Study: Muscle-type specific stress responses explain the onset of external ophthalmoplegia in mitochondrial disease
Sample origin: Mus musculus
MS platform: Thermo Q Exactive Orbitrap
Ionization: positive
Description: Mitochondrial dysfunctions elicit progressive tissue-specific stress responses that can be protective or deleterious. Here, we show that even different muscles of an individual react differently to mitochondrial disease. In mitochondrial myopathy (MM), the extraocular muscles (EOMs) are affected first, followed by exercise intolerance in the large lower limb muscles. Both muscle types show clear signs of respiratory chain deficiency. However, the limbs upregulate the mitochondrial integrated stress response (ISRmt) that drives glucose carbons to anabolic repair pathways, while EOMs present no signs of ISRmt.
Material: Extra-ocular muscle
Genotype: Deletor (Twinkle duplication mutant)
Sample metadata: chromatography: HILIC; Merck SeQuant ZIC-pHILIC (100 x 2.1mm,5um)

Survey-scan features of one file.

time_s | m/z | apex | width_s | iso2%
679 | 123.040 | 7.2e5 | 13 | -
679 | 198.053 | 6.1e5 | 8 | -
679 | 245.113 | 5.5e5 | 12 | -
679 | 209.103 | 4.4e5 | 8 | -
679 | 260.053 | 3.2e5 | 8 | -
679 | 114.091 | 2.3e5 | 12 | -
681 | 132.089 | 1.7e6 | 10 | -
681 | 132.060 | 1.2e6 | 8 | -
681 | 181.108 | 1.2e6 | 10 | -
681 | 144.065 | 5.8e5 | 8 | -
681 | 61.040 | 5.5e5 | 36 | -
681 | 315.158 | 3.6e5 | 13 | -
681 | 262.050 | 3.4e5 | 9 | -
681 | 110.071 | 3.1e5 | 10 | -
682 | 115.069 | 2.7e5 | 12 | -
682 | 62.229 | 2.4e5 | 10 | -
682 | 72.044 | 1.6e5 | 7 | -
683 | 116.034 | 9.2e5 | 14 | -
683 | 120.066 | 5.8e5 | 51 | -
683 | 62.230 | 5.2e5 | 9 | -
683 | 195.003 | 2.6e5 | 8 | -
683 | 80.049 | 1.6e5 | 6 | -
684 | 262.069 | 1.8e5 | 9 | -
685 | 88.039 | 2.0e6 | 13 | -
685 | 69.034 | 6.5e5 | 13 | -
685 | 320.074 | 3.2e5 | 7 | -
685 | 148.073 | 3.2e5 | 9 | -
685 | 151.096 | 2.9e5 | 58 | -
685 | 113.107 | 2.6e5 | 17 | -
685 | 95.060 | 1.4e5 | 10 | -
686 | 136.062 | 5.4e5 | 23 | -
686 | 276.084 | 5.3e5 | 7 | -
686 | 245.061 | 4.9e5 | 12 | -
686 | 378.071 | 4.9e5 | 8 | -
686 | 128.071 | 4.5e5 | 10 | -
686 | 214.047 | 3.4e5 | 15 | -
686 | 732.091 | 2.8e5 | 6 | -
686 | 241.154 | 2.4e5 | 21 | -
687 | 190.047 | 1.8e6 | 10 | -
687 | 278.063 | 1.8e6 | 9 | -
